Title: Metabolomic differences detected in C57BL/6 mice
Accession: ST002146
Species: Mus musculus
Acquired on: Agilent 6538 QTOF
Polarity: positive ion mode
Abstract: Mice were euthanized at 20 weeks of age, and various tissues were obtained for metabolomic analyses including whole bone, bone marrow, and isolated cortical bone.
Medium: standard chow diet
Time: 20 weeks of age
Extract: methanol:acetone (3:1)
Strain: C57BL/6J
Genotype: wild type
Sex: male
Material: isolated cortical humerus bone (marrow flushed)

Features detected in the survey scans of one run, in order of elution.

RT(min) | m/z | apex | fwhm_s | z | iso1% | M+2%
10.02 | 241.877 | 2.1e3 | 123 | - | - | -
10.02 | 674.703 | 1.6e3 | 7 | 3 | 119 | -
10.04 | 512.027 | 2.3e3 | 10 | - | - | -
10.04 | 215.119 | 1.5e3 | 18 | - | - | -
10.07 | 115.956 | 4.1e3 | 8 | - | - | -
10.07 | 194.932 | 1.5e3 | 25 | - | - | -
10.09 | 126.961 | 4.7e3 | 41 | - | - | -
10.11 | 116.069 | 1.6e3 | 8 | - | - | -
10.13 | 138.965 | 1.3e3 | 12 | - | - | -
10.18 | 107.965 | 5.0e3 | 19 | - | - | -
10.18 | 166.128 | 2.3e3 | 19 | - | - | -
10.18 | 523.032 | 2.2e3 | 10 | - | - | -
10.18 | 114.088 | 1.5e3 | 35 | - | - | -
10.20 | 139.100 | 1.9e3 | 10 | - | - | -
10.20 | 158.959 | 1.7e3 | 30 | - | - | -
10.22 | 136.927 | 9.5e3 | 405 | - | - | -
10.22 | 213.886 | 2.8e3 | 109 | - | - | -
10.25 | 243.936 | 1.4e3 | 54 | - | - | -
10.27 | 241.882 | 1.9e3 | 11 | - | - | -
10.27 | 220.875 | 1.6e3 | 22 | - | - | -
10.27 | 128.956 | 1.6e3 | 7 | - | - | -
10.27 | 285.276 | 1.6e3 | 37 | - | - | -
10.29 | 115.956 | 3.0e3 | 25 | - | - | -
10.32 | 534.041 | 2.0e3 | 7 | - | - | -
10.36 | 132.099 | 1.5e3 | 12 | - | - | -
10.38 | 166.133 | 2.1e3 | 8 | - | - | -
10.38 | 226.152 | 2.0e3 | 38 | - | - | -
10.38 | 186.100 | 1.5e3 | 20 | - | - | -
10.38 | 285.271 | 1.4e3 | 8 | - | - | -
10.41 | 214.915 | 5.6e3 | 148 | - | - | -
10.41 | 217.103 | 4.2e3 | 110 | - | - | -
10.41 | 194.932 | 1.3e3 | 18 | - | - | -
10.43 | 204.889 | 2.3e3 | 29 | - | - | -
10.43 | 112.109 | 1.6e3 | 18 | - | - | -
10.45 | 150.127 | 2.0e3 | 8 | - | - | -
10.47 | 110.945 | 2.3e3 | 10 | - | - | -
10.47 | 204.884 | 2.3e3 | 40 | - | - | -
10.47 | 172.861 | 1.3e3 | 22 | - | - | -
10.50 | 114.955 | 3.4e3 | 65 | - | - | -
10.50 | 186.105 | 1.3e3 | 18 | - | - | -
10.52 | 111.943 | 3.2e3 | 40 | - | - | -
10.52 | 285.276 | 2.3e3 | 35 | - | - | -
10.54 | 161.977 | 1.5e3 | 12 | - | - | -
10.54 | 243.936 | 1.4e3 | 41 | - | - | -
10.59 | 120.968 | 4.4e3 | 30 | - | - | -
10.59 | 205.905 | 3.5e3 | 72 | - | - | -
10.61 | 229.085 | 1.2e3 | 14 | - | - | -
10.63 | 150.123 | 2.6e3 | 155 | - | - | -
10.63 | 134.891 | 1.6e3 | 20 | - | - | -
10.66 | 110.941 | 2.9e3 | 78 | - | - | -
10.66 | 166.128 | 2.0e3 | 15 | - | - | -
10.66 | 152.901 | 1.4e3 | 35 | - | - | -
10.68 | 162.916 | 2.9e3 | 104 | - | - | -
10.68 | 222.895 | 1.4e3 | 14 | - | - | -
10.70 | 110.945 | 2.8e3 | 11 | - | - | -
10.70 | 305.154 | 1.7e3 | 41 | - | - | -
10.72 | 111.940 | 2.8e3 | 46 | - | - | -
10.75 | 566.805 | 1.8e3 | 8 | 2 | 59 | -
10.77 | 245.095 | 1.5e3 | 83 | - | - | -
10.79 | 285.271 | 1.5e3 | 11 | - | - | -
10.81 | 240.839 | 1.3e3 | 27 | - | - | -
10.88 | 139.104 | 2.2e3 | 35 | - | - | -
10.88 | 577.813 | 1.9e3 | 5 | - | - | -
10.88 | 157.891 | 1.5e3 | 14 | - | - | -
10.88 | 578.063 | 1.4e3 | 7 | - | - | -
10.88 | 324.886 | 1.3e3 | 48 | - | - | -
10.91 | 158.959 | 1.4e3 | 18 | - | - | -
10.91 | 132.099 | 1.4e3 | 20 | - | - | -
10.93 | 161.977 | 1.3e3 | 31 | - | - | -
10.95 | 120.964 | 4.0e3 | 65 | - | - | -
10.95 | 128.948 | 1.6e3 | 22 | - | - | -
11.00 | 115.956 | 3.2e3 | 18 | - | - | -
11.02 | 204.889 | 1.7e3 | 7 | - | - | -
11.02 | 323.221 | 1.3e3 | 20 | - | - | -
11.04 | 102.127 | 2.9e3 | 38 | - | - | -
11.04 | 588.816 | 1.4e3 | 10 | - | - | -
11.04 | 587.829 | 1.3e3 | 10 | - | - | -
11.06 | 305.154 | 1.9e3 | 33 | - | - | -
11.09 | 305.148 | 2.0e3 | 12 | - | - | -
11.09 | 116.928 | 1.4e3 | 14 | - | - | -
11.11 | 185.095 | 1.0e4 | 10 | 1 | 23 | -
11.11 | 170.069 | 6.0e3 | 12 | - | - | -
11.11 | 126.023 | 3.4e3 | 12 | - | - | -
11.11 | 248.055 | 1.7e3 | 10 | - | - | -
11.11 | 130.155 | 1.5e3 | 14 | - | - | -
11.11 | 240.839 | 1.3e3 | 45 | - | - | -
11.11 | 133.072 | 1.3e3 | 16 | - | - | -
11.13 | 229.085 | 5.0e3 | 16 | - | - | -
11.16 | 288.918 | 2.3e3 | 22 | - | - | -
11.18 | 141.957 | 2.6e3 | 10 | - | - | -
11.18 | 226.152 | 1.6e3 | 10 | - | - | -
11.20 | 123.962 | 3.1e3 | 25 | - | - | -
11.27 | 126.961 | 2.6e3 | 5 | - | - | -
11.29 | 172.861 | 1.4e3 | 59 | - | - | -
11.31 | 611.332 | 1.3e3 | 10 | - | - | -
11.34 | 248.893 | 2.6e3 | 20 | - | - | -
11.34 | 197.915 | 1.5e3 | 16 | - | - | -
11.36 | 115.956 | 2.4e3 | 15 | - | - | -
11.36 | 157.886 | 1.4e3 | 31 | - | - | -
11.38 | 204.884 | 2.4e3 | 50 | - | - | -
11.41 | 267.113 | 1.3e3 | 19 | - | - | -
11.41 | 197.910 | 1.3e3 | 31 | - | - | -
11.43 | 621.841 | 1.6e3 | 8 | - | - | -
11.45 | 126.965 | 2.6e3 | 10 | - | - | -
11.47 | 128.948 | 1.5e3 | 15 | - | - | -
11.47 | 215.119 | 1.4e3 | 49 | - | - | -
11.50 | 156.887 | 8.6e3 | 271 | - | - | -
11.54 | 132.075 | 1.6e3 | 20 | - | - | -
11.56 | 174.874 | 1.4e3 | 23 | - | - | -
11.56 | 243.936 | 1.4e3 | 30 | - | - | -
11.56 | 246.857 | 1.3e3 | 18 | - | - | -
11.61 | 158.959 | 1.4e3 | 34 | - | - | -
11.63 | 111.943 | 3.0e3 | 15 | - | - | -
11.65 | 184.883 | 4.4e3 | 281 | - | - | -
11.65 | 114.955 | 2.9e3 | 14 | - | - | -
11.65 | 140.915 | 1.7e3 | 38 | - | - | -
11.65 | 241.877 | 1.7e3 | 48 | - | - | -
11.65 | 139.104 | 1.4e3 | 7 | - | - | -
11.68 | 115.956 | 2.9e3 | 14 | - | - | -
11.68 | 301.134 | 1.6e3 | 38 | - | - | -
11.68 | 152.901 | 1.5e3 | 18 | - | - | -
11.70 | 137.106 | 3.7e3 | 41 | - | - | -
11.70 | 305.154 | 1.4e3 | 7 | - | - | -
11.72 | 161.977 | 1.9e3 | 23 | - | - | -
11.75 | 120.968 | 2.7e3 | 23 | - | - | -
11.75 | 643.853 | 1.3e3 | 8 | - | - | -
11.77 | 132.099 | 1.3e3 | 19 | - | - | -
11.79 | 197.910 | 1.6e3 | 29 | - | - | -
11.81 | 126.961 | 2.5e3 | 31 | - | - | -
11.81 | 130.155 | 1.8e3 | 7 | - | - | -
11.84 | 285.276 | 2.0e3 | 46 | - | - | -
11.86 | 107.965 | 6.5e3 | 428 | - | - | -
11.86 | 305.148 | 1.8e3 | 19 | - | - | -
11.90 | 114.914 | 2.2e3 | 12 | - | - | -
12.00 | 128.948 | 1.6e3 | 10 | - | - | -
12.02 | 120.968 | 2.8e3 | 5 | - | - | -
12.04 | 123.962 | 2.5e3 | 11 | - | - | -
12.06 | 139.100 | 1.9e3 | 15 | - | - | -
12.06 | 226.158 | 1.3e3 | 8 | - | - | -
12.06 | 114.088 | 1.3e3 | 63 | - | - | -
12.09 | 161.977 | 1.9e3 | 25 | - | - | -
12.09 | 158.959 | 1.3e3 | 11 | - | - | -
12.09 | 178.884 | 1.3e3 | 8 | - | - | -
12.11 | 546.295 | 1.9e3 | 7 | - | - | -
12.13 | 305.154 | 1.9e3 | 35 | - | - | -
12.15 | 120.964 | 3.1e3 | 41 | - | - | -
12.15 | 141.953 | 2.2e3 | 50 | - | - | -
12.18 | 285.276 | 1.7e3 | 16 | - | - | -
12.20 | 214.915 | 4.0e3 | 129 | - | - | -
12.22 | 217.097 | 4.1e3 | 11 | 1 | 17 | -
12.22 | 140.915 | 1.4e3 | 19 | - | - | -
12.22 | 215.119 | 1.4e3 | 22 | - | - | -
12.27 | 555.101 | 1.6e3 | 10 | - | - | -
12.29 | 137.106 | 3.2e3 | 37 | - | - | -
12.29 | 221.874 | 1.4e3 | 50 | - | - | -
12.34 | 217.103 | 3.5e3 | 12 | - | - | -
12.34 | 114.914 | 2.1e3 | 11 | - | - | -
12.36 | 112.109 | 1.8e3 | 35 | - | - | -
12.36 | 285.271 | 1.7e3 | 27 | - | - | -
12.43 | 166.128 | 1.7e3 | 33 | - | - | -
12.43 | 197.910 | 1.3e3 | 38 | - | - | -
12.45 | 109.073 | 2.0e3 | 8 | - | - | -
12.45 | 200.852 | 1.4e3 | 63 | - | - | -
12.45 | 214.141 | 1.4e3 | 11 | - | - | -
12.47 | 301.134 | 1.5e3 | 60 | - | - | -
12.49 | 102.127 | 2.2e3 | 63 | - | - | -
12.49 | 198.125 | 1.4e3 | 67 | - | - | -
12.52 | 305.148 | 1.6e3 | 11 | - | - | -
12.52 | 245.095 | 1.5e3 | 68 | - | - | -
12.52 | 572.708 | 1.5e3 | 12 | - | - | -
12.54 | 130.155 | 1.3e3 | 16 | - | - | -
12.56 | 138.101 | 1.0e4 | 34 | - | - | -
12.59 | 285.276 | 2.4e3 | 40 | - | - | -
12.59 | 111.943 | 1.7e3 | 15 | - | - | -
12.59 | 161.101 | 1.5e3 | 11 | - | - | -
12.59 | 213.886 | 1.2e3 | 23 | - | - | -
12.61 | 157.886 | 1.8e3 | 11 | - | - | -
12.63 | 243.936 | 1.4e3 | 74 | - | - | -
12.65 | 193.159 | 1.2e3 | 8 | - | - | -
12.68 | 217.097 | 3.8e3 | 27 | - | - | -
12.68 | 139.104 | 1.5e3 | 34 | - | - | -
12.68 | 222.895 | 1.3e3 | 26 | - | - | -
12.70 | 132.099 | 1.7e3 | 10 | - | - | -
12.72 | 143.991 | 2.2e3 | 8 | - | - | -
12.72 | 114.955 | 1.8e3 | 8 | - | - | -
12.72 | 166.133 | 1.6e3 | 19 | - | - | -
12.72 | 144.986 | 1.3e3 | 22 | - | - | -
12.74 | 295.147 | 2.4e3 | 338 | - | - | -
12.84 | 226.948 | 2.7e3 | 163 | - | - | -
12.86 | 120.968 | 2.7e3 | 34 | - | - | -
12.86 | 166.128 | 1.9e3 | 38 | - | - | -
12.86 | 204.889 | 1.4e3 | 16 | - | - | -
12.86 | 241.882 | 1.3e3 | 15 | - | - | -
12.88 | 305.154 | 1.6e3 | 20 | - | - | -
12.93 | 1559.909 | 1.4e3 | 193 | - | - | -
12.95 | 204.884 | 1.7e3 | 45 | - | - | -
12.95 | 599.131 | 1.4e3 | 10 | - | - | -
12.97 | 111.943 | 1.9e3 | 10 | - | - | -
12.97 | 599.123 | 1.4e3 | 11 | - | - | -
12.97 | 152.901 | 1.4e3 | 15 | - | - | -
12.99 | 137.106 | 3.5e3 | 38 | - | - | -
12.99 | 164.925 | 2.1e3 | 65 | - | - | -
13.02 | 128.948 | 1.5e3 | 23 | - | - | -
13.09 | 141.953 | 2.1e3 | 11 | - | - | -
13.11 | 114.914 | 2.0e3 | 7 | - | - | -
13.11 | 111.940 | 1.8e3 | 12 | - | - | -
13.11 | 158.972 | 1.3e3 | 15 | - | - | -
13.15 | 231.905 | 2.3e3 | 34 | - | - | -
13.15 | 161.977 | 1.3e3 | 38 | - | - | -
13.18 | 102.123 | 1.9e3 | 15 | - | - | -
13.18 | 285.276 | 1.8e3 | 8 | - | - | -
13.20 | 217.103 | 4.0e3 | 37 | - | - | -
13.20 | 205.905 | 2.0e3 | 18 | - | - | -
13.24 | 138.101 | 8.6e3 | 10 | - | - | -
13.24 | 130.155 | 1.6e3 | 16 | - | - | -
13.27 | 124.963 | 4.0e3 | 54 | - | - | -
13.31 | 138.097 | 9.5e3 | 20 | - | - | -
13.33 | 215.119 | 1.7e3 | 49 | - | - | -
13.33 | 148.110 | 1.6e3 | 48 | - | - | -
13.36 | 137.106 | 2.8e3 | 14 | - | - | -
13.36 | 285.271 | 2.1e3 | 18 | - | - | -
13.36 | 128.960 | 1.4e3 | 8 | - | - | -
13.36 | 109.073 | 1.3e3 | 15 | - | - | -
13.38 | 102.127 | 2.2e3 | 19 | - | - | -
13.40 | 305.154 | 2.0e3 | 7 | - | - | -
13.40 | 111.940 | 1.9e3 | 11 | - | - | -
13.40 | 161.101 | 1.8e3 | 5 | - | - | -
13.43 | 138.101 | 8.9e3 | 15 | - | - | -
13.43 | 129.134 | 1.2e3 | 12 | - | - | -
13.47 | 217.103 | 3.6e3 | 11 | - | - | -
13.49 | 213.881 | 1.3e3 | 19 | - | - | -
13.52 | 130.998 | 2.9e3 | 8 | - | - | -
13.54 | 305.148 | 1.9e3 | 7 | - | - | -
13.54 | 148.906 | 1.4e3 | 16 | - | - | -
13.56 | 123.962 | 2.2e3 | 11 | - | - | -
13.56 | 301.134 | 1.6e3 | 19 | - | - | -
13.56 | 198.125 | 1.3e3 | 8 | - | - | -
13.58 | 158.972 | 1.7e3 | 34 | - | - | -
13.63 | 137.106 | 2.9e3 | 44 | - | - | -
13.63 | 353.263 | 2.1e3 | 87 | - | - | -
13.63 | 111.940 | 1.9e3 | 10 | - | - | -
13.63 | 288.918 | 1.6e3 | 37 | - | - | -
13.63 | 297.164 | 1.5e3 | 79 | - | - | -
13.65 | 141.953 | 2.4e3 | 67 | - | - | -
13.68 | 124.959 | 3.6e3 | 22 | - | - | -
13.68 | 108.961 | 2.2e3 | 10 | - | - | -
13.68 | 128.948 | 1.3e3 | 25 | - | - | -
13.72 | 217.097 | 3.7e3 | 8 | - | - | -
13.72 | 111.943 | 2.5e3 | 22 | - | - | -
13.77 | 160.176 | 2.0e3 | 16 | - | - | -
13.77 | 121.086 | 1.5e3 | 45 | - | - | -
13.81 | 102.951 | 1.8e3 | 34 | - | - | -
13.81 | 112.109 | 1.3e3 | 20 | - | - | -
13.86 | 138.097 | 8.7e3 | 44 | - | - | -
13.86 | 244.915 | 2.0e3 | 59 | - | - | -
13.95 | 162.123 | 1.4e3 | 33 | - | - | -
13.99 | 111.940 | 1.8e3 | 12 | - | - | -
13.99 | 239.234 | 1.3e3 | 41 | - | - | -
14.04 | 124.963 | 4.1e3 | 49 | - | - | -
14.06 | 220.932 | 1.5e3 | 8 | - | - | -
14.08 | 110.941 | 1.8e3 | 117 | - | - | -
14.08 | 305.154 | 1.7e3 | 19 | - | - | -
14.08 | 139.104 | 1.4e3 | 48 | - | - | -
14.13 | 285.271 | 2.1e3 | 27 | - | - | -
14.13 | 126.961 | 2.0e3 | 42 | - | - | -
14.13 | 166.128 | 1.8e3 | 30 | - | - | -
14.13 | 243.936 | 1.7e3 | 16 | - | - | -
14.13 | 114.951 | 1.6e3 | 8 | - | - | -
14.15 | 161.977 | 1.6e3 | 56 | - | - | -
14.15 | 245.095 | 1.5e3 | 37 | - | - | -
14.17 | 226.948 | 2.5e3 | 114 | - | - | -
14.17 | 319.219 | 1.3e3 | 22 | - | - | -
14.22 | 111.940 | 2.3e3 | 18 | - | - | -
14.22 | 162.916 | 1.5e3 | 50 | - | - | -
14.24 | 137.102 | 2.5e3 | 26 | - | - | -
14.24 | 231.905 | 2.0e3 | 31 | - | - | -
14.24 | 258.247 | 1.3e3 | 37 | - | - | -
14.27 | 231.900 | 2.0e3 | 15 | - | - | -
14.27 | 121.086 | 1.4e3 | 33 | - | - | -
14.31 | 215.119 | 1.6e3 | 20 | - | - | -
14.33 | 164.925 | 1.6e3 | 27 | - | - | -
14.36 | 104.005 | 1.0e4 | 19 | - | - | -
14.36 | 120.964 | 3.3e3 | 49 | - | - | -
14.36 | 162.912 | 1.3e3 | 18 | - | - | -
14.40 | 305.154 | 1.6e3 | 8 | - | - | -
14.42 | 141.957 | 1.6e3 | 12 | - | - | -
14.42 | 158.976 | 1.3e3 | 11 | - | - | -
14.45 | 217.097 | 4.0e3 | 64 | - | - | -
14.45 | 245.095 | 1.5e3 | 8 | - | - | -
14.49 | 138.101 | 8.0e3 | 14 | - | - | -
14.49 | 381.291 | 1.5e3 | 46 | - | - | -
14.54 | 285.276 | 1.8e3 | 14 | - | - | -
14.56 | 230.884 | 1.6e3 | 15 | - | - | -
14.56 | 126.957 | 1.6e3 | 18 | - | - | -
14.58 | 137.106 | 2.2e3 | 11 | - | - | -
14.61 | 120.968 | 2.1e3 | 7 | - | - | -
14.63 | 305.154 | 1.7e3 | 31 | - | - | -
14.65 | 123.962 | 2.2e3 | 10 | - | - | -
14.65 | 143.991 | 1.7e3 | 10 | - | - | -
14.67 | 141.953 | 1.9e3 | 14 | - | - | -
14.67 | 160.176 | 1.5e3 | 30 | - | - | -
14.70 | 114.088 | 1.8e3 | 25 | - | - | -
14.70 | 116.973 | 1.5e3 | 14 | - | - | -
14.70 | 148.110 | 1.4e3 | 11 | - | - | -
14.74 | 288.918 | 1.4e3 | 45 | - | - | -
14.77 | 217.103 | 4.2e3 | 16 | - | - | -
14.77 | 99.998 | 1.6e3 | 12 | - | - | -
14.79 | 214.910 | 2.5e3 | 16 | - | - | -
14.81 | 124.963 | 3.4e3 | 109 | - | - | -
14.81 | 305.148 | 1.6e3 | 54 | - | - | -
14.81 | 240.953 | 1.4e3 | 53 | - | - | -
14.90 | 138.101 | 6.9e3 | 22 | - | - | -
14.90 | 137.106 | 2.5e3 | 75 | - | - | -
14.90 | 116.973 | 1.3e3 | 29 | - | - | -
14.95 | 141.957 | 2.1e3 | 15 | - | - | -
14.95 | 114.951 | 1.6e3 | 8 | - | - | -
14.95 | 324.886 | 1.3e3 | 42 | - | - | -
14.99 | 204.884 | 1.5e3 | 10 | - | - | -
15.01 | 220.932 | 1.6e3 | 44 | - | - | -
15.01 | 240.953 | 1.5e3 | 25 | - | - | -
15.08 | 294.896 | 2.2e3 | 29 | - | - | -
15.08 | 158.972 | 1.6e3 | 16 | - | - | -
15.20 | 164.925 | 1.9e3 | 46 | - | - | -
15.22 | 120.964 | 2.1e3 | 10 | - | - | -
15.24 | 230.884 | 1.5e3 | 44 | - | - | -
15.29 | 108.957 | 3.3e3 | 11 | - | - | -
15.33 | 218.915 | 1.4e3 | 68 | - | - | -
15.36 | 141.953 | 2.6e3 | 41 | - | - | -
15.36 | 126.124 | 2.4e3 | 15 | - | - | -
15.36 | 109.073 | 1.4e3 | 7 | - | - | -
15.38 | 120.968 | 2.7e3 | 5 | - | - | -
15.38 | 141.957 | 2.7e3 | 11 | - | - | -
15.38 | 245.095 | 1.8e3 | 30 | - | - | -
15.40 | 301.134 | 1.5e3 | 105 | - | - | -
15.42 | 184.883 | 2.1e3 | 44 | - | - | -
15.42 | 162.123 | 1.5e3 | 8 | - | - | -
15.45 | 138.101 | 6.5e3 | 31 | - | - | -
15.45 | 231.905 | 2.1e3 | 38 | - | - | -
15.45 | 102.951 | 2.0e3 | 12 | - | - | -
15.45 | 166.128 | 1.2e3 | 8 | - | - | -
15.47 | 265.881 | 1.4e3 | 14 | - | - | -
15.49 | 102.053 | 1.6e3 | 22 | - | - | -
15.56 | 143.995 | 1.9e3 | 15 | - | - | -
15.58 | 120.968 | 2.3e3 | 23 | - | - | -
15.61 | 220.927 | 1.3e3 | 12 | - | - | -
15.63 | 126.965 | 1.7e3 | 12 | - | - | -
15.65 | 297.164 | 1.3e3 | 64 | - | - | -
15.67 | 116.928 | 1.5e3 | 26 | - | - | -
15.72 | 99.998 | 1.4e3 | 18 | - | - | -
15.79 | 143.995 | 1.5e3 | 7 | - | - | -
15.83 | 285.271 | 2.1e3 | 11 | - | - | -
15.83 | 114.951 | 1.5e3 | 12 | - | - | -
15.83 | 240.958 | 1.4e3 | 20 | - | - | -
15.88 | 270.912 | 1.3e3 | 8 | - | - | -
15.90 | 120.964 | 2.8e3 | 18 | - | - | -
15.90 | 161.977 | 1.8e3 | 22 | - | - | -
15.90 | 195.909 | 1.3e3 | 54 | - | - | -
15.92 | 231.905 | 1.9e3 | 68 | - | - | -
15.99 | 245.095 | 1.5e3 | 38 | - | - | -
16.04 | 138.101 | 6.4e3 | 25 | - | - | -
16.04 | 164.925 | 1.7e3 | 34 | - | - | -
16.04 | 162.123 | 1.4e3 | 22 | - | - | -
16.08 | 134.988 | 1.3e3 | 14 | - | - | -
16.08 | 215.119 | 1.3e3 | 20 | - | - | -
16.10 | 244.915 | 3.0e3 | 45 | - | - | -
16.10 | 148.110 | 1.4e3 | 61 | - | - | -
16.10 | 102.127 | 1.3e3 | 11 | - | - | -
16.13 | 217.103 | 3.7e3 | 29 | - | - | -
16.17 | 102.123 | 1.6e3 | 16 | - | - | -
16.20 | 285.276 | 2.3e3 | 41 | - | - | -
16.22 | 102.053 | 1.6e3 | 12 | - | - | -
16.24 | 108.077 | 1.9e3 | 46 | - | - | -
16.24 | 160.176 | 1.3e3 | 37 | - | - | -
16.26 | 212.140 | 1.5e3 | 11 | - | - | -
16.29 | 116.973 | 1.8e3 | 7 | - | - | -
16.29 | 239.234 | 1.4e3 | 15 | - | - | -
16.31 | 99.998 | 1.7e3 | 10 | - | - | -
16.33 | 257.108 | 1.3e3 | 8 | - | - | -
16.38 | 138.097 | 6.3e3 | 34 | - | - | -
16.38 | 141.953 | 2.4e3 | 34 | - | - | -
16.38 | 243.936 | 1.4e3 | 86 | - | - | -
16.40 | 137.106 | 2.4e3 | 20 | - | - | -
16.42 | 204.884 | 1.3e3 | 19 | - | - | -
16.45 | 136.110 | 3.5e3 | 19 | - | - | -
16.45 | 130.155 | 1.5e3 | 34 | - | - | -
16.45 | 258.247 | 1.3e3 | 25 | - | - | -
16.47 | 288.918 | 1.6e3 | 14 | - | - | -
16.49 | 120.964 | 2.9e3 | 23 | - | - | -
16.49 | 120.078 | 2.0e3 | 7 | - | - | -
16.49 | 162.916 | 1.4e3 | 117 | - | - | -
16.54 | 217.097 | 3.8e3 | 48 | - | - | -
16.56 | 111.940 | 1.9e3 | 44 | - | - | -
16.63 | 198.909 | 2.0e3 | 33 | - | - | -
16.65 | 244.910 | 2.6e3 | 14 | - | - | -
16.65 | 99.998 | 1.8e3 | 16 | - | - | -
16.65 | 245.095 | 1.6e3 | 34 | - | - | -
16.65 | 193.159 | 1.4e3 | 33 | - | - | -
16.65 | 250.174 | 1.2e3 | 11 | - | - | -
16.72 | 138.101 | 4.5e3 | 20 | - | - | -
16.72 | 152.115 | 1.3e3 | 37 | - | - | -
